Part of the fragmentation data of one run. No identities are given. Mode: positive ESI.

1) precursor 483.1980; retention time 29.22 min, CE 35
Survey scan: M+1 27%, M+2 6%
ion 166.956: 100 | ion 465.228: 45 | ion 321.124: 17 | ion 447.066: 16 | ion 215.145: 7 | ion 335.108: 6 | ion 365.108: 5 | ion 439.272: 4 | ion 183.116: 4 | ion 363.253: 3

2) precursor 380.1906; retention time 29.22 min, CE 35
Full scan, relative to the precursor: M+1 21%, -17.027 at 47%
ion 362.317: 100 | ion 291.137: 44 | ion 261.188: 42 | ion 173.187: 42 | ion 191.017: 39 | ion 262.221: 38 | ion 331.371: 31 | ion 217.122: 30 | ion 218.184: 23 | ion 200.937: 20

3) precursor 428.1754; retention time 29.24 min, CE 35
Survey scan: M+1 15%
ion 338.857: 100 | ion 321.012: 80 | ion 320.330: 31 | ion 162.903: 13 | ion 338.115: 8 | ion 410.260: 7 | ion 409.113: 6 | ion 302.900: 6 | ion 144.956: 5 | ion 216.970: 4

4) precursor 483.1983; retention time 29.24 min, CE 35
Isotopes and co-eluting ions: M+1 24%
ion 167.099: 100 | ion 465.183: 59 | ion 313.271: 17 | ion 321.029: 15 | ion 364.965: 14 | ion 447.182: 12 | ion 303.305: 8 | ion 351.218: 6 | ion 253.239: 5 | ion 359.675: 4

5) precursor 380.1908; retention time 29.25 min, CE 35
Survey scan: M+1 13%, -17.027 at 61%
ion 361.953: 100 | ion 261.270: 68 | ion 173.215: 51 | ion 173.989: 30 | ion 304.078: 25 | ion 183.174: 20 | ion 335.982: 20 | ion 345.105: 19 | ion 232.116: 16 | ion 287.223: 15

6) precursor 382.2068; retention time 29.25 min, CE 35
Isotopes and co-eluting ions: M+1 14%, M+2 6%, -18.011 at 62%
ion 167.184: 100 | ion 174.931: 63 | ion 364.158: 58 | ion 202.802: 54 | ion 157.048: 44 | ion 220.183: 43 | ion 280.075: 43 | ion 217.044: 36 | ion 311.147: 34 | ion 184.864: 31

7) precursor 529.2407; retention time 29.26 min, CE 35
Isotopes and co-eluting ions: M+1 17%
ion 167.015: 100 | ion 201.026: 37 | ion 511.136: 11 | ion 153.133: 11 | ion 362.749: 8 | ion 164.912: 6 | ion 493.198: 5 | ion 366.877: 4 | ion 468.759: 3 | ion 309.062: 3

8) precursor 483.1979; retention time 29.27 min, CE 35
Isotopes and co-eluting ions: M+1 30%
ion 167.100: 100 | ion 465.174: 40 | ion 321.094: 19 | ion 411.224: 8 | ion 447.253: 6 | ion 365.155: 5 | ion 285.236: 4 | ion 149.054: 4

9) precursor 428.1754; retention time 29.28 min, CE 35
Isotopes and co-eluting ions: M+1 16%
ion 320.878: 100 | ion 338.821: 98 | ion 320.219: 24 | ion 338.116: 7 | ion 418.816: 6 | ion 302.842: 6 | ion 145.112: 6 | ion 217.094: 5 | ion 337.137: 4

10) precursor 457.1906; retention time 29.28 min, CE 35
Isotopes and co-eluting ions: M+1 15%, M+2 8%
ion 439.089: 100 | ion 339.023: 39 | ion 295.023: 25 | ion 321.216: 14 | ion 412.934: 10 | ion 440.266: 9 | ion 280.908: 9 | ion 276.988: 8 | ion 421.230: 7 | ion 325.042: 7

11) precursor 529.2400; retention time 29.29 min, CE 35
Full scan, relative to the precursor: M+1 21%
ion 167.002: 100 | ion 201.037: 43 | ion 362.711: 7 | ion 468.293: 7 | ion 165.003: 7 | ion 504.092: 5 | ion 520.041: 4 | ion 511.369: 4 | ion 152.971: 4 | ion 510.430: 4

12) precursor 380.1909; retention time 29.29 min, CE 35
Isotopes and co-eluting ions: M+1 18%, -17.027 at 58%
ion 261.313: 100 | ion 362.050: 78 | ion 256.108: 66 | ion 262.145: 47 | ion 217.982: 41 | ion 361.355: 41 | ion 173.104: 40 | ion 201.051: 31 | ion 353.366: 28 | ion 183.087: 23

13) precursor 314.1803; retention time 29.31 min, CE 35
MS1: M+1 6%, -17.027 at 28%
ion 296.712: 100 | ion 134.960: 21 | ion 286.296: 21 | ion 295.897: 18 | ion 300.197: 6 | ion 271.175: 3 | ion 272.157: 3

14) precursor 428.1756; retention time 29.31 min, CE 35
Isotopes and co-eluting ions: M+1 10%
ion 320.954: 100 | ion 338.983: 78 | ion 338.363: 28 | ion 320.179: 24 | ion 162.863: 17 | ion 410.348: 9 | ion 409.205: 9 | ion 302.772: 6 | ion 144.908: 5 | ion 216.937: 5

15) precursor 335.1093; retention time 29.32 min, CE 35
ion 137.032: 100 | ion 317.317: 15 | ion 138.028: 14 | ion 288.980: 9 | ion 173.139: 7 | ion 246.944: 5 | ion 245.249: 4

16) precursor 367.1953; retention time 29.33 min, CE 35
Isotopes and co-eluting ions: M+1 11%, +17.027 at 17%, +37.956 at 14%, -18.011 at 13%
ion 349.111: 100 | ion 205.206: 26 | ion 218.982: 20 | ion 231.030: 18 | ion 192.051: 16 | ion 276.938: 15 | ion 358.068: 14 | ion 331.165: 12 | ion 305.255: 11 | ion 186.951: 7

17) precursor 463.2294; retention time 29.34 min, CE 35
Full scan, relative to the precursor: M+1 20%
ion 167.099: 100 | ion 287.232: 8 | ion 134.896: 4 | ion 300.977: 3 | ion 445.012: 3 | ion 297.011: 3

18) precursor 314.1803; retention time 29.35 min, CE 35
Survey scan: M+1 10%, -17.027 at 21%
ion 296.674: 100 | ion 134.886: 15 | ion 286.325: 14 | ion 295.790: 6 | ion 271.096: 5 | ion 300.077: 5

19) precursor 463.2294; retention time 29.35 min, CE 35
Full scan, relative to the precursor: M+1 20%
ion 166.985: 100 | ion 168.046: 71 | ion 297.734: 13 | ion 288.143: 8 | ion 302.044: 6 | ion 446.151: 6 | ion 287.237: 5 | ion 296.714: 4 | ion 446.853: 4 | ion 135.878: 3

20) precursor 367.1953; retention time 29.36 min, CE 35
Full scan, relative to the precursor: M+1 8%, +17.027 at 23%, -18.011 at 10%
ion 349.069: 100 | ion 219.130: 54 | ion 191.990: 34 | ion 205.083: 28 | ion 231.007: 26 | ion 331.079: 21 | ion 167.081: 20 | ion 321.187: 14 | ion 308.079: 12 | ion 339.380: 11

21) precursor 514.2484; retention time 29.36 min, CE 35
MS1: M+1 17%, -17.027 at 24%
ion 496.244: 100 | ion 167.089: 81 | ion 168.100: 60 | ion 470.079: 32 | ion 316.370: 27 | ion 364.067: 24 | ion 396.166: 24 | ion 347.191: 19 | ion 467.213: 18 | ion 439.902: 18

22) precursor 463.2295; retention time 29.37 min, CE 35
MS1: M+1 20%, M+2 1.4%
ion 167.019: 100 | ion 287.141: 5 | ion 296.978: 5

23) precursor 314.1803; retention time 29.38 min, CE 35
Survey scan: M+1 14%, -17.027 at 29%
ion 296.231: 100 | ion 296.883: 69 | ion 134.874: 28 | ion 183.925: 8 | ion 271.116: 7 | ion 300.232: 5 | ion 182.939: 4

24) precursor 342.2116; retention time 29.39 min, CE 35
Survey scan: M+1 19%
ion 134.953: 100 | ion 296.759: 27 | ion 324.331: 21 | ion 117.023: 10 | ion 296.069: 5 | ion 323.388: 4

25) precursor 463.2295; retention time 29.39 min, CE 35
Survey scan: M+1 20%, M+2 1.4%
ion 166.971: 100 | ion 168.105: 65 | ion 288.154: 11 | ion 446.126: 10 | ion 287.172: 5 | ion 296.910: 4 | ion 134.996: 4 | ion 418.023: 3

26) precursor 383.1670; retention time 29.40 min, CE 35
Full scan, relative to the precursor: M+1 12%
ion 221.120: 100 | ion 365.367: 17 | ion 347.353: 6 | ion 355.198: 4 | ion 337.288: 3

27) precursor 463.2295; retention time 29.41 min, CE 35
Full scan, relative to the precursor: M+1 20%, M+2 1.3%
ion 167.061: 100 | ion 135.025: 3

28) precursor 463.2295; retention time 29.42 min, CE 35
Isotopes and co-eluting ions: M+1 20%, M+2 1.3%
ion 166.960: 100 | ion 167.996: 85 | ion 400.255: 5 | ion 301.762: 4 | ion 288.343: 4 | ion 418.069: 3 | ion 437.665: 3 | ion 446.132: 3

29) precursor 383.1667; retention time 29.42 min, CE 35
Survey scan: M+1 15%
ion 221.137: 100 | ion 365.252: 24 | ion 347.204: 5 | ion 292.883: 4 | ion 373.919: 4 | ion 203.074: 3

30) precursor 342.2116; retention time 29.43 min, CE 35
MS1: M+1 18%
ion 134.869: 100 | ion 324.248: 23 | ion 314.310: 21 | ion 296.878: 20 | ion 296.266: 10 | ion 116.935: 9 | ion 306.905: 5 | ion 323.081: 3

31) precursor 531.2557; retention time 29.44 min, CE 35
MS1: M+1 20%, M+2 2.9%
ion 166.967: 100 | ion 311.104: 7 | ion 513.238: 5

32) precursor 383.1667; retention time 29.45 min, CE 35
ion 221.075: 100 | ion 365.180: 24 | ion 347.132: 5 | ion 203.111: 5 | ion 167.147: 4 | ion 311.341: 3

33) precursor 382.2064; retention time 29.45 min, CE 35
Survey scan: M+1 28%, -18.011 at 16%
ion 364.242: 100 | ion 220.103: 94 | ion 279.912: 92 | ion 174.977: 92 | ion 201.098: 87 | ion 346.281: 84 | ion 167.019: 74 | ion 288.352: 44 | ion 359.313: 40 | ion 320.228: 36

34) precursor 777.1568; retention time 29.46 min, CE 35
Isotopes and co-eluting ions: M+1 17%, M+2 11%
ion 647.160: 100 | ion 571.093: 31 | ion 701.030: 17 | ion 646.335: 10 | ion 759.136: 8 | ion 559.237: 5 | ion 570.419: 4

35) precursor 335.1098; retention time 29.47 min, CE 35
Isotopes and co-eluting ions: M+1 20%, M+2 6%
ion 136.954: 100 | ion 317.062: 22 | ion 138.091: 14 | ion 173.020: 9 | ion 289.234: 5 | ion 316.328: 5 | ion 299.169: 5 | ion 244.944: 4

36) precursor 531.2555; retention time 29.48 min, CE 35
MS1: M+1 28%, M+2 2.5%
ion 166.987: 100 | ion 310.999: 7 | ion 513.236: 4

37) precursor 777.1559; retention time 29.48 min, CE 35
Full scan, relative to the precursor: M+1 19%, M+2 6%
ion 647.097: 100 | ion 571.063: 30 | ion 701.242: 13 | ion 759.201: 9 | ion 646.161: 6 | ion 559.209: 4 | ion 570.433: 4 | ion 700.637: 3

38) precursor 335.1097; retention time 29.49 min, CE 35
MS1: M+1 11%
ion 137.008: 100 | ion 317.133: 21 | ion 172.974: 9 | ion 316.372: 9 | ion 137.936: 8 | ion 157.005: 4

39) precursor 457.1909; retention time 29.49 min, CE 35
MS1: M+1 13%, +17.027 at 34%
ion 439.208: 100 | ion 295.233: 33 | ion 338.965: 23 | ion 324.989: 23 | ion 320.816: 21 | ion 402.856: 13 | ion 155.109: 9 | ion 421.202: 9 | ion 426.674: 9 | ion 309.140: 8

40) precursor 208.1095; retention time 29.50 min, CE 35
ion 190.012: 100 | ion 164.175: 56 | ion 166.842: 21 | ion 152.015: 19 | ion 147.993: 18 | ion 162.172: 16 | ion 134.011: 15 | ion 137.895: 10 | ion 165.929: 9 | ion 151.063: 9

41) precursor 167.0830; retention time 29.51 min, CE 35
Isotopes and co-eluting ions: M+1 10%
ion 120.944: 100 | ion 149.004: 5

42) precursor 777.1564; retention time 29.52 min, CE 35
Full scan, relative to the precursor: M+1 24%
ion 647.031: 100 | ion 571.174: 28 | ion 701.090: 14 | ion 759.026: 10 | ion 570.477: 5 | ion 559.223: 3

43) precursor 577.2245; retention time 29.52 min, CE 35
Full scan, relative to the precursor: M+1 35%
ion 166.978: 100 | ion 559.251: 12 | ion 415.371: 9 | ion 558.555: 5

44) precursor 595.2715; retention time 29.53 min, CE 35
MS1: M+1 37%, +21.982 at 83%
ion 296.754: 100 | ion 296.108: 23 | ion 266.940: 21 | ion 428.854: 19 | ion 577.160: 8 | ion 299.131: 6 | ion 463.019: 5 | ion 266.145: 3 | ion 208.981: 3 | ion 428.096: 3

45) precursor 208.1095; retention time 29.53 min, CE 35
ion 190.098: 100 | ion 164.087: 42 | ion 152.052: 22 | ion 149.158: 19 | ion 166.990: 16 | ion 166.032: 15 | ion 148.080: 12 | ion 120.090: 11 | ion 138.106: 10 | ion 133.949: 9

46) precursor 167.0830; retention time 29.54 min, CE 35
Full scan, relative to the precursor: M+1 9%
ion 120.994: 100 | ion 148.949: 5

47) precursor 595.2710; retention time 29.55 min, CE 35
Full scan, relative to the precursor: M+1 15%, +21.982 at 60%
ion 296.922: 100 | ion 428.376: 27 | ion 267.092: 21 | ion 296.269: 18 | ion 577.042: 7 | ion 429.165: 7 | ion 295.247: 5 | ion 299.243: 5

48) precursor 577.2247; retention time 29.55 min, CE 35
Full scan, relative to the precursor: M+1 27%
ion 167.072: 100 | ion 415.346: 15 | ion 559.037: 12 | ion 357.258: 4

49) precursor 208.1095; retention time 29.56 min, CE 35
ion 190.147: 100 | ion 164.137: 76 | ion 165.982: 27 | ion 172.093: 20 | ion 161.959: 19 | ion 148.078: 18 | ion 144.059: 17 | ion 149.092: 15 | ion 163.046: 15 | ion 152.050: 14

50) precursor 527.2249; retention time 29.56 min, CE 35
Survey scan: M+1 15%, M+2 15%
ion 166.971: 100 | ion 509.116: 20 | ion 365.299: 18 | ion 397.165: 8 | ion 305.236: 5 | ion 259.139: 4 | ion 279.015: 4 | ion 518.527: 3 | ion 320.932: 3 | ion 439.140: 3

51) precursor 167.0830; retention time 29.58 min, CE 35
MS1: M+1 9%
ion 120.946: 100 | ion 148.942: 5

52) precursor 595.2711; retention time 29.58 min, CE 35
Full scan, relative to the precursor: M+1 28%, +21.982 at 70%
ion 296.706: 100 | ion 428.696: 32 | ion 266.822: 20 | ion 576.990: 6 | ion 295.063: 5 | ion 463.028: 4 | ion 298.944: 4

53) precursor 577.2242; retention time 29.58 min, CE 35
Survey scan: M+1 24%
ion 167.093: 100 | ion 415.238: 13 | ion 386.969: 7 | ion 374.981: 5 | ion 558.633: 5 | ion 287.045: 3 | ion 559.354: 3

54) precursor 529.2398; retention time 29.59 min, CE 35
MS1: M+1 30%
ion 167.048: 100 | ion 168.041: 40 | ion 200.915: 32 | ion 201.888: 26 | ion 166.092: 12 | ion 512.338: 9 | ion 524.960: 7 | ion 153.106: 5 | ion 364.001: 4 | ion 349.285: 4

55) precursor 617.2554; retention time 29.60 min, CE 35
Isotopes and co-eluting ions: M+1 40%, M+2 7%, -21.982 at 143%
ion 599.118: 100 | ion 397.004: 44 | ion 379.196: 36 | ion 433.021: 21 | ion 414.985: 19 | ion 230.968: 13 | ion 287.101: 9 | ion 184.876: 8 | ion 598.465: 7 | ion 305.078: 7

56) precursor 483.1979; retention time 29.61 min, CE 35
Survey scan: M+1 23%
ion 167.096: 100 | ion 320.926: 7 | ion 313.129: 6 | ion 419.119: 6 | ion 465.024: 5 | ion 335.182: 4 | ion 411.095: 4 | ion 351.086: 3

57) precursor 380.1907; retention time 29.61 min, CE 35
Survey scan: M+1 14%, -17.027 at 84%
ion 336.680: 100 | ion 362.042: 100 | ion 344.192: 71 | ion 218.085: 65 | ion 334.084: 62 | ion 370.943: 62 | ion 308.084: 48 | ion 319.336: 44 | ion 315.831: 37 | ion 279.120: 35

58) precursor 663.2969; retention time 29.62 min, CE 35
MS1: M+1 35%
ion 299.057: 100 | ion 281.127: 98 | ion 644.778: 84 | ion 501.203: 78 | ion 346.872: 62 | ion 317.038: 45 | ion 311.152: 45 | ion 496.824: 41 | ion 217.011: 40 | ion 305.153: 35

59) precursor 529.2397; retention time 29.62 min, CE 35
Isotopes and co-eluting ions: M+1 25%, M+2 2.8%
ion 166.997: 100 | ion 167.994: 48 | ion 201.107: 48 | ion 202.108: 22 | ion 362.806: 17 | ion 512.093: 16 | ion 440.256: 11 | ion 368.291: 11 | ion 363.906: 11 | ion 494.363: 9

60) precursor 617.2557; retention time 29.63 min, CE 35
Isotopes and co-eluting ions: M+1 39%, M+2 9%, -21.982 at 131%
ion 599.001: 100 | ion 397.085: 22 | ion 432.699: 18 | ion 379.035: 16 | ion 414.898: 9 | ion 304.977: 6 | ion 249.039: 6 | ion 580.969: 4 | ion 485.376: 4 | ion 360.904: 4

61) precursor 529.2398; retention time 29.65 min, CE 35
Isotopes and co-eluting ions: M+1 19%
ion 166.966: 100 | ion 200.993: 45 | ion 511.265: 7 | ion 510.573: 5 | ion 165.157: 5 | ion 362.853: 4

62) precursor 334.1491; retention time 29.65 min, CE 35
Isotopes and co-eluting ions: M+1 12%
ion 137.030: 100 | ion 231.997: 5 | ion 287.975: 4 | ion 316.262: 3 | ion 248.037: 3

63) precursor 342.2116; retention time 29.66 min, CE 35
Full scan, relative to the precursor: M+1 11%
ion 134.923: 100 | ion 324.283: 27 | ion 296.882: 22 | ion 323.228: 20 | ion 314.283: 17 | ion 116.897: 9 | ion 296.034: 4 | ion 180.136: 3

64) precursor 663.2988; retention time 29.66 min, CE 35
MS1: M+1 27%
ion 645.019: 100 | ion 298.923: 42 | ion 281.211: 34 | ion 478.913: 33 | ion 501.156: 29 | ion 236.774: 22 | ion 263.043: 20 | ion 346.907: 19 | ion 294.918: 19 | ion 329.085: 15

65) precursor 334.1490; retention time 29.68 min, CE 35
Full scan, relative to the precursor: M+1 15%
ion 136.957: 100 | ion 180.043: 3 | ion 316.122: 3

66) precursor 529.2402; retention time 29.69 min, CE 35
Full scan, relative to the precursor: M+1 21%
ion 167.058: 100 | ion 201.005: 42 | ion 511.317: 15 | ion 153.107: 8 | ion 362.893: 7 | ion 469.555: 5 | ion 182.864: 4 | ion 371.210: 4 | ion 356.991: 3

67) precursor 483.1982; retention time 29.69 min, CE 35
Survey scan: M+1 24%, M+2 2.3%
ion 167.040: 100 | ion 168.042: 49 | ion 322.120: 31 | ion 466.290: 23 | ion 336.168: 9 | ion 433.291: 9 | ion 448.170: 8 | ion 451.978: 8 | ion 248.054: 7 | ion 368.294: 7

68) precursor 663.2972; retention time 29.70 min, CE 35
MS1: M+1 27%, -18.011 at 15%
ion 645.137: 100 | ion 281.132: 42 | ion 478.709: 34 | ion 294.933: 31 | ion 501.214: 23 | ion 299.151: 19 | ion 362.871: 17 | ion 263.193: 16 | ion 310.765: 15 | ion 531.083: 14

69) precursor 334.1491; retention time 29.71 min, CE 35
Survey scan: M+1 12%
ion 137.091: 100 | ion 179.986: 4

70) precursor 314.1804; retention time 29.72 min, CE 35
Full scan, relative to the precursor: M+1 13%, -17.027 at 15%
ion 286.353: 100 | ion 134.909: 72 | ion 184.122: 65 | ion 295.760: 51 | ion 183.079: 49 | ion 271.032: 27 | ion 300.175: 22 | ion 152.104: 22 | ion 299.201: 22 | ion 164.909: 15

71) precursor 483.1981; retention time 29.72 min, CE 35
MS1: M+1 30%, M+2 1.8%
ion 167.040: 100 | ion 168.122: 57 | ion 322.096: 55 | ion 465.953: 37 | ion 441.411: 26 | ion 466.887: 25 | ion 321.254: 22 | ion 325.971: 18 | ion 286.267: 18 | ion 381.310: 17

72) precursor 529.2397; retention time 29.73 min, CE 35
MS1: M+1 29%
ion 167.053: 100 | ion 511.010: 66 | ion 200.991: 57 | ion 313.190: 11 | ion 507.120: 8 | ion 363.157: 6 | ion 367.218: 5 | ion 357.356: 5 | ion 183.073: 5 | ion 362.361: 5

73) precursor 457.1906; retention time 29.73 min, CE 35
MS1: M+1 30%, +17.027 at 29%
ion 439.178: 100 | ion 338.967: 40 | ion 421.178: 30 | ion 325.244: 27 | ion 307.356: 20 | ion 322.973: 18 | ion 295.156: 17 | ion 413.146: 17 | ion 321.130: 16 | ion 397.693: 13

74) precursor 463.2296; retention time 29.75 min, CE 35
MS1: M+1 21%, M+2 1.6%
ion 166.941: 100 | ion 134.949: 4

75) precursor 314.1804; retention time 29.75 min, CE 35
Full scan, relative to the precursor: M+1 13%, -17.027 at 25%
ion 296.325: 100 | ion 286.331: 36 | ion 297.018: 35 | ion 134.898: 26 | ion 184.067: 20 | ion 151.913: 9 | ion 165.985: 8 | ion 182.974: 7 | ion 300.203: 5 | ion 271.031: 5

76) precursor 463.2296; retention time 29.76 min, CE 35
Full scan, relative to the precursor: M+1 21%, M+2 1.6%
ion 166.992: 100 | ion 168.097: 64 | ion 443.460: 4 | ion 134.918: 4

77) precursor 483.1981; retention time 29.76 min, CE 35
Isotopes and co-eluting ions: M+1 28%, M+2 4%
ion 167.111: 100 | ion 466.226: 80 | ion 168.123: 79 | ion 322.080: 40 | ion 336.078: 26 | ion 448.255: 23 | ion 350.095: 22 | ion 286.209: 22 | ion 426.396: 20 | ion 318.017: 19

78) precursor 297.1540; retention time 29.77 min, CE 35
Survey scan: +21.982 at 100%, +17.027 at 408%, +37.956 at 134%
ion 279.127: 100 | ion 251.083: 30 | ion 239.045: 12 | ion 121.068: 12 | ion 148.996: 11 | ion 237.283: 6 | ion 288.117: 6 | ion 261.177: 5 | ion 207.237: 5 | ion 255.119: 5

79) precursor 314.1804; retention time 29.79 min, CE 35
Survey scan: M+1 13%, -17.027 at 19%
ion 296.688: 100 | ion 134.907: 28 | ion 295.837: 21 | ion 286.196: 10 | ion 184.076: 6 | ion 183.106: 5 | ion 117.062: 4 | ion 271.168: 4 | ion 268.160: 3

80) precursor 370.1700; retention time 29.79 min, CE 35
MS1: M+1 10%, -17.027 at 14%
ion 352.943: 100 | ion 335.241: 75 | ion 352.278: 59 | ion 191.054: 46 | ion 298.680: 37 | ion 189.938: 21 | ion 316.946: 21 | ion 299.296: 16 | ion 351.175: 14 | ion 173.024: 14

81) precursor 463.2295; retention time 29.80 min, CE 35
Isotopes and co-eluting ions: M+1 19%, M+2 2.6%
ion 166.992: 100 | ion 168.044: 81 | ion 446.052: 5 | ion 333.307: 4 | ion 312.129: 3

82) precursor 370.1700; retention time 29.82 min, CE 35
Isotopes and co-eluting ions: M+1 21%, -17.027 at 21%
ion 334.930: 100 | ion 352.989: 43 | ion 352.291: 42 | ion 317.055: 24 | ion 191.111: 24 | ion 190.084: 18 | ion 299.001: 16 | ion 172.840: 14 | ion 328.323: 8 | ion 155.026: 7

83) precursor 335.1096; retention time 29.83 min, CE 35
ion 136.950: 100 | ion 317.199: 18 | ion 173.035: 10 | ion 138.075: 8 | ion 155.002: 5

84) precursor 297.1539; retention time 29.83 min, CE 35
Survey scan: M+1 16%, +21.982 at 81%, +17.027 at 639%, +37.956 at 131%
ion 279.191: 100 | ion 251.141: 38 | ion 167.099: 17 | ion 148.919: 10 | ion 233.286: 10 | ion 152.936: 10 | ion 260.729: 9 | ion 239.167: 9 | ion 253.074: 9 | ion 133.062: 8

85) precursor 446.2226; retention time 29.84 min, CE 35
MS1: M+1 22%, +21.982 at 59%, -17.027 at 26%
ion 314.237: 100 | ion 152.098: 47 | ion 296.682: 31 | ion 438.896: 25 | ion 428.301: 22 | ion 429.149: 14 | ion 284.134: 14 | ion 247.082: 10 | ion 285.020: 9 | ion 405.069: 9

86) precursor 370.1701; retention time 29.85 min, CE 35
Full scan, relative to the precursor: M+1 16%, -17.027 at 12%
ion 334.976: 100 | ion 352.672: 97 | ion 191.123: 34 | ion 298.898: 22 | ion 316.915: 21 | ion 352.007: 13 | ion 333.985: 11 | ion 361.162: 6 | ion 208.194: 5 | ion 172.951: 4

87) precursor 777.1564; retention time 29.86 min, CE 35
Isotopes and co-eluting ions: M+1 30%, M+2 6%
ion 647.189: 100 | ion 571.063: 32 | ion 701.064: 16 | ion 646.155: 13 | ion 759.243: 8 | ion 570.262: 5 | ion 559.238: 5

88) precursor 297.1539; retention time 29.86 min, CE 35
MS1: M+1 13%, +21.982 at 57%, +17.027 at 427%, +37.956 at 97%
ion 279.167: 100 | ion 251.178: 23 | ion 239.087: 13 | ion 166.977: 12 | ion 233.151: 11 | ion 261.040: 10 | ion 255.306: 10 | ion 249.068: 9 | ion 183.110: 8 | ion 253.142: 8

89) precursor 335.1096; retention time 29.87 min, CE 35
ion 136.996: 100 | ion 317.130: 46 | ion 172.997: 42 | ion 138.029: 19 | ion 316.220: 15 | ion 299.061: 10 | ion 155.001: 8 | ion 325.395: 7 | ion 212.943: 6 | ion 289.192: 5

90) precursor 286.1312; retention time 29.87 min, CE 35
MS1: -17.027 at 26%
ion 269.263: 100 | ion 243.217: 79 | ion 267.147: 73 | ion 226.255: 63 | ion 270.940: 62 | ion 154.992: 59 | ion 171.033: 54 | ion 254.170: 43 | ion 257.888: 43 | ion 251.149: 40

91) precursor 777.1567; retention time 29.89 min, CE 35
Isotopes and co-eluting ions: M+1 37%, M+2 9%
ion 647.183: 100 | ion 571.080: 35 | ion 701.022: 20 | ion 646.252: 15 | ion 759.208: 9 | ion 559.177: 5 | ion 570.377: 4

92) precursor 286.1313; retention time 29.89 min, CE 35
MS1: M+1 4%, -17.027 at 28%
ion 268.228: 100 | ion 268.982: 60 | ion 123.023: 15 | ion 240.024: 13 | ion 228.030: 12 | ion 270.882: 12 | ion 254.007: 10 | ion 170.983: 10 | ion 267.196: 9 | ion 197.221: 9

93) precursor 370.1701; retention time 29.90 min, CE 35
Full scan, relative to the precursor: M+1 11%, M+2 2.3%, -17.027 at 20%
ion 294.926: 100 | ion 354.321: 63 | ion 354.949: 29 | ion 327.055: 23 | ion 363.209: 20 | ion 258.856: 18 | ion 110.013: 18 | ion 336.209: 16 | ion 132.896: 14 | ion 312.278: 14

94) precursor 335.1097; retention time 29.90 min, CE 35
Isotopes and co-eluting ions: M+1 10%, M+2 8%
ion 137.029: 100 | ion 317.108: 96 | ion 173.055: 77 | ion 155.015: 14 | ion 190.885: 14 | ion 299.014: 13 | ion 288.989: 13 | ion 138.055: 11 | ion 281.106: 11 | ion 316.221: 10

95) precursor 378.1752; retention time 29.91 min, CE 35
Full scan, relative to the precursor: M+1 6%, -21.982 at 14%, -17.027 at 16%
ion 360.971: 100 | ion 360.093: 46 | ion 180.895: 32 | ion 137.028: 14 | ion 369.002: 11 | ion 362.863: 9 | ion 317.902: 8 | ion 333.259: 8 | ion 343.065: 7 | ion 265.021: 6

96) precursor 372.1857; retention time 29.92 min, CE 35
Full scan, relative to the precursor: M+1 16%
ion 295.059: 100 | ion 312.290: 27 | ion 294.351: 22 | ion 222.803: 17 | ion 328.123: 16 | ion 310.286: 14 | ion 353.244: 12 | ion 353.961: 10 | ion 177.037: 9 | ion 337.248: 9

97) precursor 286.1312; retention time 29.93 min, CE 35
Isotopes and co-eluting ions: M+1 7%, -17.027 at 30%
ion 268.247: 100 | ion 269.075: 35 | ion 267.143: 15 | ion 121.923: 9 | ion 171.174: 8 | ion 277.269: 6 | ion 226.267: 6 | ion 271.170: 6 | ion 155.125: 5 | ion 174.863: 5

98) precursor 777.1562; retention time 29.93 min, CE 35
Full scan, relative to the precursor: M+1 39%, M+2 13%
ion 647.081: 100 | ion 571.132: 29 | ion 701.272: 12 | ion 759.248: 9 | ion 559.198: 4 | ion 700.642: 4 | ion 570.217: 3

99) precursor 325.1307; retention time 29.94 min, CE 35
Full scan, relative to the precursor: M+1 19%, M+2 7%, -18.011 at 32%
ion 268.078: 100 | ion 269.212: 32 | ion 307.090: 4

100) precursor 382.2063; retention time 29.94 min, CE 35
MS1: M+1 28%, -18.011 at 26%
ion 364.120: 100 | ion 167.112: 40 | ion 235.919: 24 | ion 354.221: 22 | ion 184.835: 19 | ion 346.124: 16 | ion 175.026: 15 | ion 323.026: 13 | ion 346.833: 13 | ion 253.902: 13

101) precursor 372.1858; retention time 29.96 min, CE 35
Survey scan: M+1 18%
ion 294.987: 100 | ion 354.303: 98 | ion 355.008: 44 | ion 310.345: 27 | ion 327.275: 25 | ion 222.953: 22 | ion 164.998: 15 | ion 365.698: 15 | ion 363.223: 14 | ion 132.908: 13

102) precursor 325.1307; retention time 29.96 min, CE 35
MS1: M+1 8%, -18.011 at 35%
ion 268.152: 100 | ion 269.147: 46 | ion 307.164: 5 | ion 212.127: 4

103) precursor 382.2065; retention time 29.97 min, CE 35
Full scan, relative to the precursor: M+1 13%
ion 364.131: 100 | ion 167.099: 81 | ion 322.360: 24 | ion 336.207: 22 | ion 346.191: 22 | ion 311.273: 19 | ion 373.345: 15 | ion 329.193: 14 | ion 346.824: 13 | ion 203.012: 13

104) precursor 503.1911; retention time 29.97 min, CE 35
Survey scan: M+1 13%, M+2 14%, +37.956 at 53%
ion 341.095: 100 | ion 195.146: 4 | ion 485.223: 3

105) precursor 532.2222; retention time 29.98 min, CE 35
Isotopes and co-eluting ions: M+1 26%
ion 352.708: 100 | ion 282.336: 82 | ion 334.994: 51 | ion 513.896: 32 | ion 299.106: 29 | ion 316.791: 24 | ion 280.948: 11 | ion 514.785: 10 | ion 372.285: 10 | ion 305.051: 9

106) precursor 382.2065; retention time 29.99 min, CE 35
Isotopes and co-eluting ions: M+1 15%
ion 167.007: 100 | ion 364.191: 92 | ion 329.031: 46 | ion 346.726: 40 | ion 345.992: 22 | ion 322.676: 16 | ion 311.152: 13 | ion 220.221: 13 | ion 336.225: 13 | ion 235.101: 12

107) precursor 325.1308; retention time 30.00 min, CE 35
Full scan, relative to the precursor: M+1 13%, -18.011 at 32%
ion 268.166: 100 | ion 269.216: 29 | ion 212.082: 4 | ion 307.188: 3

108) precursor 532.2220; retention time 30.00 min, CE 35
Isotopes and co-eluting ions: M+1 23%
ion 352.726: 100 | ion 335.020: 63 | ion 298.784: 32 | ion 282.354: 23 | ion 514.258: 19 | ion 316.712: 15 | ion 167.187: 14 | ion 334.224: 13 | ion 515.150: 12 | ion 168.103: 9

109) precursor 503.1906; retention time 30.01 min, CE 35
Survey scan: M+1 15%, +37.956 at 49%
ion 341.185: 100 | ion 195.134: 4 | ion 485.094: 3

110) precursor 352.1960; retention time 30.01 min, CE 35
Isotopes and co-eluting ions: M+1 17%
ion 155.099: 100 | ion 334.243: 63 | ion 144.823: 21 | ion 126.959: 19 | ion 308.312: 16 | ion 346.337: 16 | ion 262.067: 16 | ion 261.330: 15 | ion 323.107: 14 | ion 335.060: 13

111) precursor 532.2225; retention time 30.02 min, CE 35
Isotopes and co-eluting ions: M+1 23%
ion 352.702: 100 | ion 335.071: 32 | ion 317.178: 29 | ion 299.082: 28 | ion 334.408: 28 | ion 450.712: 16 | ion 514.136: 16 | ion 514.908: 14 | ion 281.226: 11 | ion 415.347: 9

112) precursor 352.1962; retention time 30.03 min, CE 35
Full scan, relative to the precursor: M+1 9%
ion 155.009: 100 | ion 334.183: 47 | ion 307.169: 27 | ion 335.182: 13 | ion 289.035: 11 | ion 171.878: 11 | ion 189.891: 9 | ion 338.371: 9 | ion 127.019: 8 | ion 189.143: 8

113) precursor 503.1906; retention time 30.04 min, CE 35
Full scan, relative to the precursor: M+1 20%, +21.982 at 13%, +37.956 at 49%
ion 341.141: 100 | ion 195.151: 5 | ion 485.229: 3

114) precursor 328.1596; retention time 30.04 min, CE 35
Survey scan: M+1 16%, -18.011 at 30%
ion 310.327: 100 | ion 149.003: 53 | ion 311.071: 21 | ion 309.153: 17 | ion 283.198: 15 | ion 299.355: 9 | ion 134.958: 9 | ion 134.065: 6 | ion 270.268: 5 | ion 318.941: 5

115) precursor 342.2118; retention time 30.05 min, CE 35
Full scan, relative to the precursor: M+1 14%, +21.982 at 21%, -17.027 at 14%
ion 306.891: 100 | ion 231.077: 62 | ion 324.928: 59 | ion 324.286: 53 | ion 135.022: 47 | ion 289.111: 21 | ion 323.233: 20 | ion 306.149: 13 | ion 297.086: 12 | ion 248.935: 9

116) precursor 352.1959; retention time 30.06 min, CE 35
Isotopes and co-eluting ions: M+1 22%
ion 155.184: 100 | ion 334.091: 86 | ion 289.995: 41 | ion 274.274: 31 | ion 323.363: 27 | ion 286.122: 23 | ion 145.054: 22 | ion 172.989: 21 | ion 190.120: 18 | ion 283.236: 17

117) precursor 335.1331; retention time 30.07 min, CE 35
ion 317.114: 100 | ion 173.002: 67 | ion 191.044: 17 | ion 136.930: 15 | ion 154.925: 15 | ion 299.110: 14 | ion 127.001: 6 | ion 245.068: 6 | ion 281.095: 6 | ion 289.142: 5

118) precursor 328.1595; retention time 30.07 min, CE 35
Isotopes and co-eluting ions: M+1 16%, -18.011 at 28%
ion 148.970: 100 | ion 309.705: 20 | ion 283.260: 19 | ion 311.290: 12 | ion 133.048: 10 | ion 134.964: 8 | ion 134.086: 6 | ion 271.176: 6 | ion 296.989: 6 | ion 265.209: 6

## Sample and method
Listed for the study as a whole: Petroselinum crispum, blank sample
Mass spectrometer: LTQ-FT (Thermo Fisher Scientific)
Run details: cultivar: Paramount; tissue: shoot; treatment: greenhouse grown, 15N labeled; organism: Petroselinum crispum
Study: LC-MS analysis of parsley
